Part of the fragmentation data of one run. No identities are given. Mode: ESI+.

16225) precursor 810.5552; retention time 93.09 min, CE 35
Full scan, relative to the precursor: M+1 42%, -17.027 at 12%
291.304 39
335.020 38
336.317 50
341.035 45
397.278 36
436.460 48
439.063 49
469.310 40
794.305 999
795.470 176

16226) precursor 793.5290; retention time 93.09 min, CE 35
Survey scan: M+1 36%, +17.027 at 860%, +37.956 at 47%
334.983 401
359.133 355
464.686 389
645.246 623
679.818 390
689.470 348
734.611 431
749.494 999
758.175 840
775.622 483

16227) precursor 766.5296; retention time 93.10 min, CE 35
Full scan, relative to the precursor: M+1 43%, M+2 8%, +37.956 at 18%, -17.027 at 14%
290.931 138
336.322 61
361.434 66
397.077 55
529.901 81
662.416 73
730.805 73
749.478 948
750.312 999
750.921 73

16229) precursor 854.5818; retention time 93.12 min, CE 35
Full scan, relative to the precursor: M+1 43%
291.205 86
309.059 42
397.216 45
429.746 34
485.324 30
599.215 42
601.386 32
617.519 32
793.295 47
837.380 999

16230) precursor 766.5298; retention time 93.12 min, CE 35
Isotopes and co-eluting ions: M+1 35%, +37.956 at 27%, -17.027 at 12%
264.811 23
291.213 47
335.144 60
353.255 23
397.175 24
441.356 23
485.253 24
623.322 44
705.468 24
749.259 999

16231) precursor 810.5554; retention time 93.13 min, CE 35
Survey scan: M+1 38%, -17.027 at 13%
291.352 58
354.701 59
397.411 33
426.105 36
554.252 33
600.326 36
706.873 46
750.363 34
794.399 999
795.270 357

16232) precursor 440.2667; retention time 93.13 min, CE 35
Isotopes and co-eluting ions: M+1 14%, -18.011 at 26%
133.051 62
212.980 64
242.933 71
339.373 101
346.390 61
391.434 137
394.201 100
422.230 999
423.232 180
431.015 69

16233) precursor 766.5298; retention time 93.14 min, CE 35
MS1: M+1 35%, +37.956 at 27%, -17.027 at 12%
264.969 51
291.315 101
309.321 67
379.435 37
467.548 62
530.330 38
661.220 78
731.737 38
749.328 932
750.440 999

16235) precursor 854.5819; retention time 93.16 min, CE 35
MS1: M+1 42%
273.215 66
291.206 106
305.188 36
334.903 48
387.337 39
466.807 36
573.480 35
793.463 34
819.611 37
837.434 999

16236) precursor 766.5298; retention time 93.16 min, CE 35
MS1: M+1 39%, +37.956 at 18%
291.343 36
308.954 34
335.150 29
396.954 45
528.955 24
573.131 17
622.933 24
661.253 37
705.357 58
749.301 999

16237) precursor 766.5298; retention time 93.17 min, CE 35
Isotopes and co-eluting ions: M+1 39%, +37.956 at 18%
291.335 136
292.259 54
335.207 69
353.245 43
378.964 72
705.208 79
706.496 84
721.257 59
749.381 977
750.405 999

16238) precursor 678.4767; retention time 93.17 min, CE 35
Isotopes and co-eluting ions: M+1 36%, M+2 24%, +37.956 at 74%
252.015 39
291.316 50
309.151 41
335.320 44
353.314 43
535.361 35
573.308 35
631.787 56
661.174 999
661.902 43

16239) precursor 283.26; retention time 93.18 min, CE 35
95.013 61
101.043 111
121.029 69
135.119 158
149.188 142
177.193 128
225.001 271
239.166 94
247.244 453
265.203 999

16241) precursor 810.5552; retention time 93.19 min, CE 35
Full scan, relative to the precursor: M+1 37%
265.037 40
291.256 41
309.243 42
335.078 44
397.106 40
485.351 40
705.356 36
749.396 37
793.370 999
794.450 432

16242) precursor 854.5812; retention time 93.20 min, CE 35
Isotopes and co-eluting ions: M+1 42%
291.277 125
309.029 64
335.203 58
441.212 30
485.200 28
557.285 56
711.370 34
749.216 28
835.574 31
837.309 999

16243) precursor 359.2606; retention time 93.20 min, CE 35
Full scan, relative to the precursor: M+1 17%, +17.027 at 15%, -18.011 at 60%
149.154 14
207.084 16
225.271 13
251.284 384
265.202 175
297.337 13
315.322 41
323.384 36
341.261 999
342.416 19

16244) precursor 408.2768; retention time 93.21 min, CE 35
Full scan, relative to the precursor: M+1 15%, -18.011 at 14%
139.133 212
149.104 258
288.190 208
320.348 184
341.333 183
342.950 306
355.277 240
359.057 315
390.224 999
391.066 477

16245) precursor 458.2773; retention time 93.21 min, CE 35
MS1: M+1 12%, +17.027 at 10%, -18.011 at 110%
281.217 293
325.934 440
414.510 203
440.447 999

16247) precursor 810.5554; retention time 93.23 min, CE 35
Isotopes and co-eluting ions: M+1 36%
291.222 91
292.269 35
308.938 28
485.125 47
572.946 29
667.547 27
705.411 50
750.417 32
793.343 999
794.312 495

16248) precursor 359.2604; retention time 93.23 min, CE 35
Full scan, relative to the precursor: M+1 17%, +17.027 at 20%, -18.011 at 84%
133.079 21
148.997 28
207.147 13
265.230 129
313.193 14
315.303 49
323.307 38
341.262 999

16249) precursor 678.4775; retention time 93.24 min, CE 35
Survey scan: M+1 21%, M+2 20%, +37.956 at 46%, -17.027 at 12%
221.091 83
291.332 197
296.960 41
309.077 97
423.062 32
535.227 43
536.492 16
587.671 76
661.231 999

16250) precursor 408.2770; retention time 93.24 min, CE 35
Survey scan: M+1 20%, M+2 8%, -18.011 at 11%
287.174 113
313.893 88
318.911 143
341.297 350
343.258 118
358.946 265
366.061 116
372.870 158
390.324 999
391.254 219

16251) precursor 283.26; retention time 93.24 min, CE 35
108.892 55
121.049 50
125.094 37
135.040 88
148.985 61
225.037 144
227.099 107
239.122 88
247.259 427
265.263 999

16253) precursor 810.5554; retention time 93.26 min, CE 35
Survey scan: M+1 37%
291.164 52
292.350 49
299.231 32
353.077 40
397.350 33
485.234 35
529.007 70
749.421 33
793.371 999
794.471 391

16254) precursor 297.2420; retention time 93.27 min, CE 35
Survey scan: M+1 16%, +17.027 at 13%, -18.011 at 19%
138.877 37
153.029 20
197.088 54
203.135 13
211.147 15
221.147 29
239.160 98
243.003 11
255.224 13
279.186 999

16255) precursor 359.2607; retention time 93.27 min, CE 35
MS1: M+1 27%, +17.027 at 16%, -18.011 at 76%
132.891 13
233.150 19
247.148 45
251.295 306
265.260 92
296.038 10
315.092 31
315.716 12
341.218 999

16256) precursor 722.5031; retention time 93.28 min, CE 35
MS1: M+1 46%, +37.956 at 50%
271.089 61
274.962 40
335.192 62
353.066 99
358.753 93
493.420 39
579.232 60
661.447 38
681.267 49
705.398 999

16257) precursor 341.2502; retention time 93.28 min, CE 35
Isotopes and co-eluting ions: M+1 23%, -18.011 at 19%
121.105 30
143.100 37
157.058 29
169.115 51
173.115 61
187.142 46
247.197 53
295.207 36
305.293 25
323.234 999

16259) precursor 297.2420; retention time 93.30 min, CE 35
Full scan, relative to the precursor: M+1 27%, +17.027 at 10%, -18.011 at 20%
139.056 32
141.011 13
152.964 18
197.128 31
221.057 27
237.270 24
239.130 61
255.266 12
260.976 27
279.200 999

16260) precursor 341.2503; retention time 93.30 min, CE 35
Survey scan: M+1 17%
121.060 38
142.888 47
169.086 43
173.190 56
205.114 30
247.286 69
295.222 39
299.276 50
305.157 41
323.249 999

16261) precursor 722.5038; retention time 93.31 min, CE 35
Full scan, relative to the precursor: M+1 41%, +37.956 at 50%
234.987 45
279.204 62
291.185 108
309.073 71
335.040 117
426.307 43
661.460 90
662.782 63
704.816 265
705.514 999

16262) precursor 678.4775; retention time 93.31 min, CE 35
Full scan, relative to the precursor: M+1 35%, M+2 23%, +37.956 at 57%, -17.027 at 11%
211.073 27
291.359 32
410.748 30
425.199 32
474.335 27
556.802 32
617.489 28
622.276 45
634.730 46
661.264 999

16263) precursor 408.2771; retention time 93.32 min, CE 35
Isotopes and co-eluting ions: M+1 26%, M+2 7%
137.085 94
169.045 122
171.131 132
180.888 113
243.291 129
310.044 93
346.407 132
358.990 166
389.459 257
390.456 999

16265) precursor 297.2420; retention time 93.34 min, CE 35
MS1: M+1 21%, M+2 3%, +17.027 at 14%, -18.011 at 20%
139.054 17
152.989 23
197.059 30
203.170 16
211.259 17
219.135 32
237.249 32
239.044 72
261.287 32
279.148 999

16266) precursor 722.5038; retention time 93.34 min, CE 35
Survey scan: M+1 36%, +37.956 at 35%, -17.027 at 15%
247.142 51
255.062 38
265.161 90
423.120 126
431.409 45
493.019 58
579.081 29
661.434 46
704.465 137
705.410 999

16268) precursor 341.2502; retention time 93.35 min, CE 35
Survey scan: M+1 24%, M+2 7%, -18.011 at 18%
159.044 44
172.918 34
187.113 59
211.044 52
247.309 79
251.297 49
277.221 32
299.275 52
305.257 71
323.238 999

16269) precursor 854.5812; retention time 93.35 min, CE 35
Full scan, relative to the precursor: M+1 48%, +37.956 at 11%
265.117 92
291.245 65
309.283 111
353.335 60
397.151 202
441.067 71
574.281 113
776.726 184
837.357 999
838.252 702

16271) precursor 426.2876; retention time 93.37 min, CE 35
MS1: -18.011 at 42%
163.079 127
357.420 154
365.336 148
377.041 138
380.095 122
384.391 177
385.283 191
390.479 193
408.085 999
411.005 112

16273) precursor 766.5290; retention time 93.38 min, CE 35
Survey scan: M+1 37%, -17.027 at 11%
265.076 83
292.259 60
441.539 56
486.187 51
625.929 49
662.334 45
731.951 52
749.789 52
750.489 838
751.406 999

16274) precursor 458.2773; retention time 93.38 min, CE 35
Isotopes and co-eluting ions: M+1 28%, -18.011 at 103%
199.002 430
206.985 264
342.974 428
409.428 419
422.935 294
426.457 298
427.315 349
438.695 239
440.177 999
441.288 840

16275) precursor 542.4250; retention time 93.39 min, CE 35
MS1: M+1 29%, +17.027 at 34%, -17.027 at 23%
309.042 36
327.249 100
367.145 233
385.264 87
413.400 23
493.223 25
507.065 62
524.477 80
525.293 999
533.859 27

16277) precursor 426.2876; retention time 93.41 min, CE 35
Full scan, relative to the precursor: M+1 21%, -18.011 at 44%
203.076 125
245.277 194
263.198 103
271.267 125
281.304 107
335.249 103
359.188 101
377.115 136
408.132 999
409.394 129

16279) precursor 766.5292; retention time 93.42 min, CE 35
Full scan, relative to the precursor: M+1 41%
256.167 86
307.980 160
442.509 105
559.277 81
568.448 74
705.546 101
706.950 87
742.113 136
750.289 999
751.382 903

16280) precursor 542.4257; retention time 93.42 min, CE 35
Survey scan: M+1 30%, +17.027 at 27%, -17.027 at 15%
309.181 102
327.301 96
367.233 269
385.273 199
459.447 38
493.361 67
507.340 31
510.847 25
524.199 67
525.243 999

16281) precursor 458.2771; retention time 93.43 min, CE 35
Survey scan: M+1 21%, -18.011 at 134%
169.117 142
204.971 149
255.226 116
332.186 89
409.165 253
417.334 92
423.185 156
427.202 289
439.994 999
441.049 439

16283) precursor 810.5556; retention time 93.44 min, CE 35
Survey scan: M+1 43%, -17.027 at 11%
291.316 89
309.178 24
335.035 45
353.211 34
441.197 20
485.141 22
643.168 21
705.065 22
749.573 70
793.370 999

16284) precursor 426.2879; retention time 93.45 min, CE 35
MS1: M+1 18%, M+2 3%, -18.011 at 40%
161.064 107
169.127 92
245.214 170
263.168 117
281.173 204
339.409 114
344.327 95
356.792 131
407.762 599
408.445 999

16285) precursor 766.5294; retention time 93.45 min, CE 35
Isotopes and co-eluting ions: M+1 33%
264.952 80
345.245 78
369.143 83
424.067 96
486.703 66
625.299 109
662.570 90
707.243 99
750.533 845
751.411 999

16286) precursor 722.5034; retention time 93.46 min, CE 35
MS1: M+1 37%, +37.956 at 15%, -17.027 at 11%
247.088 82
335.160 107
397.207 37
426.266 45
441.537 48
578.866 45
618.174 52
687.037 44
705.323 999
706.404 738

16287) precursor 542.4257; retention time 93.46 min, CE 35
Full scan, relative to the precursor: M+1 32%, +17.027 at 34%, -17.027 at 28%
220.925 25
265.168 27
309.096 48
327.265 200
341.220 21
362.005 28
367.020 213
385.251 111
428.510 26
525.223 999

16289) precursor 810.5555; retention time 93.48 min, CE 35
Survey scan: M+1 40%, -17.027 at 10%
291.362 110
317.279 31
343.218 29
353.135 30
529.047 50
618.847 41
667.342 50
712.797 32
731.201 28
793.374 999

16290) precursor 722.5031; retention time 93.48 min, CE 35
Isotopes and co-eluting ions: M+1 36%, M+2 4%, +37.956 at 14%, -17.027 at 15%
291.274 89
309.000 59
335.112 58
353.012 35
529.439 26
579.106 30
617.286 35
661.354 51
705.327 999
706.325 505

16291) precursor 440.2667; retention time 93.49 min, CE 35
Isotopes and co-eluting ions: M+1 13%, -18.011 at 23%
253.118 124
277.210 124
339.087 134
353.337 190
355.991 80
386.200 159
391.168 176
404.908 136
422.193 999
423.445 120

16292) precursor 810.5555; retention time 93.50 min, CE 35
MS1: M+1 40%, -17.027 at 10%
292.206 189
336.248 56
442.222 70
485.234 84
514.414 71
574.341 74
668.061 76
793.718 142
794.395 999
795.410 744

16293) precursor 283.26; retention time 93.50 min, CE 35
95.089 83
120.952 96
135.053 162
149.092 141
177.155 58
205.187 62
225.158 165
227.056 88
247.241 472
265.178 999

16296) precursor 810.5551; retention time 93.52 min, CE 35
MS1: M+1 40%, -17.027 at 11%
279.280 24
291.319 71
335.231 59
352.990 19
425.405 29
529.415 21
573.278 21
642.885 19
749.514 59
793.406 999

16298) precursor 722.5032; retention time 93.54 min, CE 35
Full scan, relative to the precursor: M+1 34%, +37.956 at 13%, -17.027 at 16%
247.157 17
291.172 93
299.168 26
309.166 45
335.202 44
441.294 29
579.251 55
617.386 63
705.324 999
706.397 350

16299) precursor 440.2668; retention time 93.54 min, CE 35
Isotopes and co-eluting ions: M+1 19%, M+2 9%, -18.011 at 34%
166.860 421
187.192 150
354.833 645
387.222 234
395.347 236
398.901 322
404.799 638
421.978 999
423.460 576
425.426 192

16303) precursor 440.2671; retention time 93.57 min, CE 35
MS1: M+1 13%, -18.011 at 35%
133.027 239
280.946 242
328.407 300
335.046 226
356.181 381
391.422 419
399.231 290
405.136 214
422.168 999
423.077 278

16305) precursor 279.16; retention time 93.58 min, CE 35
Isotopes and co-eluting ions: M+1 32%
149.044 95
153.144 28
155.057 31
204.877 999
219.132 24
221.202 198
233.182 35
237.179 29
243.235 37
261.247 310

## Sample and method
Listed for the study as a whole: food metagenome, blank sample
Instrument: LTQ-FT (Thermo Fisher Scientific)
Sample: food: Yogurt; organism: food metagenome
Data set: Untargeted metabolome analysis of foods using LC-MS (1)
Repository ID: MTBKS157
